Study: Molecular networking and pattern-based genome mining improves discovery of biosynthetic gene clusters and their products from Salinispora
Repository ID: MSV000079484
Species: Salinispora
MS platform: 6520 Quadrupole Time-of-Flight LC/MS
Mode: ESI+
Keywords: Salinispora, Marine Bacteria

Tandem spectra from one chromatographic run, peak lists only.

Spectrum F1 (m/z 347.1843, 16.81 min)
{"mz": [105.0726, 136.0706, 109.0687, 131.0110, 121.0997, 224.1588, 139.0733, 103.0547, 197.0367, 163.0686], "rel_int": [100, 82, 79, 65, 49, 47, 46, 44, 41, 36]}

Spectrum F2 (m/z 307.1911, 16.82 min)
{"mz": [145.0953, 136.0901, 109.0662, 113.0655, 133.9712, 118.0851, 123.9790, 237.1493, 165.0921, 186.1309], "rel_int": [100, 99, 97, 68, 53, 50, 47, 33, 29, 26]}

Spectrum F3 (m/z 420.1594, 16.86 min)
{"mz": [126.0176, 404.1442, 402.1487, 180.0934, 131.0853, 167.0880, 145.1006, 216.0608, 126.0539, 197.1227], "rel_int": [100, 49, 41, 34, 33, 27, 25, 21, 20, 20]}

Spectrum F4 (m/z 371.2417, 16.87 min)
{"mz": [165.0891, 151.0724, 195.0955, 137.0631, 225.1134, 126.0189, 138.0497, 180.0703, 152.0747, 269.1736], "rel_int": [100, 82, 52, 34, 24, 22, 20, 20, 20, 18]}

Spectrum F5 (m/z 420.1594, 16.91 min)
{"mz": [126.0183, 402.1478, 216.0636, 167.0855, 129.0679, 197.1334, 145.1023, 404.1457, 403.1528, 158.1012], "rel_int": [100, 46, 27, 23, 23, 22, 20, 19, 16, 16]}

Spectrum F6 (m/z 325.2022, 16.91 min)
{"mz": [109.0636, 105.0697, 107.0860, 111.0788, 101.0595, 123.0765, 129.0663, 121.0967, 149.0960, 119.0889], "rel_int": [100, 80, 58, 51, 46, 33, 32, 22, 21, 16]}

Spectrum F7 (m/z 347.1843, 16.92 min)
{"mz": [347.1853, 220.1331, 145.0981, 306.1700, 121.1041, 179.0294, 226.9877, 265.1096, 197.0476, 107.0191], "rel_int": [100, 69, 50, 46, 38, 35, 32, 28, 20, 20]}

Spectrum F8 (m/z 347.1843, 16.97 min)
{"mz": [347.1792, 189.0846, 105.0703, 179.0344, 135.1170, 197.1259, 263.1295, 283.8241, 209.0720, 304.0095], "rel_int": [100, 56, 41, 29, 25, 15, 15, 12, 11, 6]}

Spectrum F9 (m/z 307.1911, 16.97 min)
{"mz": [145.0952, 100.0354, 131.0835, 105.0705, 223.0909, 165.0668, 129.0732, 151.1033, 121.0675, 113.0554], "rel_int": [100, 67, 65, 62, 59, 58, 54, 53, 44, 43]}

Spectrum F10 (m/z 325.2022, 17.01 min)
{"mz": [109.0657, 141.0928, 101.0600, 111.0798, 169.0761, 121.1011, 147.0775, 137.0947, 213.0796, 105.0692], "rel_int": [100, 83, 83, 77, 63, 51, 51, 50, 36, 34]}

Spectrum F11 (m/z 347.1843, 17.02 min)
{"mz": [130.0730, 133.0632, 118.9716, 209.0780, 123.0827, 137.0125, 104.0476, 208.9710, 109.0649, 323.7737], "rel_int": [100, 58, 41, 39, 30, 29, 23, 21, 11, 10]}

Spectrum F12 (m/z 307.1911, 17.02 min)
{"mz": [150.0077, 100.0396, 256.1296, 123.0006, 161.1133, 111.0430, 130.0080, 147.0748, 115.0522, 171.0132], "rel_int": [100, 82, 80, 63, 57, 49, 48, 46, 42, 36]}

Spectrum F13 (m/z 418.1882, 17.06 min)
{"mz": [126.0179, 121.0738, 105.0672, 133.1005, 143.0845, 119.0863, 156.0868, 121.1013, 233.0921, 145.1025], "rel_int": [100, 31, 30, 29, 28, 23, 21, 21, 19, 19]}

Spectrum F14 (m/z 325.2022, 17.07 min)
{"mz": [130.0747, 157.1205, 121.1055, 113.0593, 157.9794, 322.0019, 105.0718, 156.0842, 202.1042, 109.0549], "rel_int": [100, 88, 70, 60, 58, 56, 45, 39, 38, 37]}

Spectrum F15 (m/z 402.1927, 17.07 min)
{"mz": [126.0165, 120.0833, 106.0744, 151.0715, 173.0974, 104.0581, 217.1219, 109.0485, 175.1118, 156.0914], "rel_int": [100, 95, 90, 90, 62, 60, 60, 59, 59, 58]}

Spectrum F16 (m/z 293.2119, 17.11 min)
{"mz": [109.0953, 109.0624, 157.0947, 112.9908, 115.0534, 125.0975, 121.1023, 148.1164, 167.0568, 138.0460], "rel_int": [100, 71, 49, 41, 27, 25, 24, 24, 22, 22]}

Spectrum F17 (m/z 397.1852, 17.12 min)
{"mz": [197.1340, 105.0679, 121.0749, 281.2122, 133.0635, 149.0974, 130.0761, 167.0920, 136.0746, 278.1107], "rel_int": [100, 98, 88, 73, 56, 51, 50, 46, 43, 38]}

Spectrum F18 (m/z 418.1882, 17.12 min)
{"mz": [126.0170, 185.0970, 109.0652, 128.0641, 117.0704, 359.1771, 142.0746, 209.0989, 131.0840, 124.0751], "rel_int": [100, 35, 35, 30, 28, 28, 27, 26, 26, 26]}

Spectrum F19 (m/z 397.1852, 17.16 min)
{"mz": [263.0896, 138.0677, 195.0895, 190.0772, 163.1102, 397.1882, 205.0629, 137.0458, 182.1160, 204.0899], "rel_int": [100, 97, 92, 81, 81, 77, 69, 69, 69, 64]}

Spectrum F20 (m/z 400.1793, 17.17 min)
{"mz": [126.0168, 141.0661, 144.0896, 105.0703, 123.0397, 138.0151, 188.0481, 167.0842, 206.0978, 131.0591], "rel_int": [100, 33, 26, 22, 22, 20, 20, 19, 17, 17]}

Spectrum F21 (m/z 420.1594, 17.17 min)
{"mz": [155.0809, 236.1167, 228.0644, 225.0697, 123.0798, 338.0063, 132.0778, 237.0458, 182.1087, 169.0954], "rel_int": [100, 80, 51, 49, 48, 46, 37, 37, 35, 28]}

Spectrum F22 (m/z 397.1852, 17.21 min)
{"mz": [169.1065, 241.1196, 157.1018, 255.1333, 126.0169, 131.0813, 339.1708, 213.0880, 135.1168, 193.1069], "rel_int": [100, 69, 69, 67, 63, 57, 50, 45, 41, 41]}

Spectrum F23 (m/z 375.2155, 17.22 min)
{"mz": [182.9554, 241.1622, 209.0150, 375.2159, 277.1337, 155.0871, 137.0061, 142.1223, 258.1219, 109.0743], "rel_int": [100, 94, 84, 71, 50, 34, 31, 28, 28, 28]}

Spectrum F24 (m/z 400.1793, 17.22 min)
{"mz": [126.0201, 145.0958, 143.0849, 119.0869, 129.0671, 203.0743, 106.0752, 118.0787, 200.0488, 127.0199], "rel_int": [100, 42, 42, 40, 37, 34, 29, 27, 26, 26]}

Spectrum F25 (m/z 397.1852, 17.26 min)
{"mz": [143.0853, 126.0163, 168.1031, 153.0645, 211.0716, 203.0643, 142.0814, 277.1511, 346.1158, 251.1257], "rel_int": [100, 100, 88, 82, 81, 75, 70, 69, 69, 65]}

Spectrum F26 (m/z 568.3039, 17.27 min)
{"mz": [181.1339, 151.0859, 137.0658, 568.3004, 151.1136, 182.1374, 111.0516, 125.0701, 152.0990, 124.0607], "rel_int": [100, 23, 14, 14, 13, 12, 10, 9, 7, 7]}

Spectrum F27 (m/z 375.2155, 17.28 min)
{"mz": [130.0721, 241.0362, 183.0653, 201.1297, 225.8822, 295.0991, 153.0850, 157.1006, 287.0131, 109.0601], "rel_int": [100, 53, 48, 41, 39, 38, 30, 27, 23, 21]}

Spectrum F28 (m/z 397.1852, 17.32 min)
{"mz": [105.0684, 147.1152, 305.1778, 130.0685, 183.1106, 111.0450, 152.0646, 351.0816, 397.1842, 157.0993], "rel_int": [100, 94, 81, 67, 61, 59, 58, 58, 52, 45]}

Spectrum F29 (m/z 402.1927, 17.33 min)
{"mz": [126.0183, 165.0586, 156.0936, 127.0379, 193.0963, 163.0732, 129.0679, 100.0395, 117.0704, 173.1303], "rel_int": [100, 70, 50, 41, 38, 37, 36, 31, 28, 27]}

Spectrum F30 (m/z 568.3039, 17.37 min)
{"mz": [181.1331, 137.0710, 182.1366, 138.0764, 153.1396, 151.1200, 126.0175, 179.1152, 568.3047, 151.0831], "rel_int": [100, 25, 15, 7, 6, 5, 5, 5, 4, 3]}
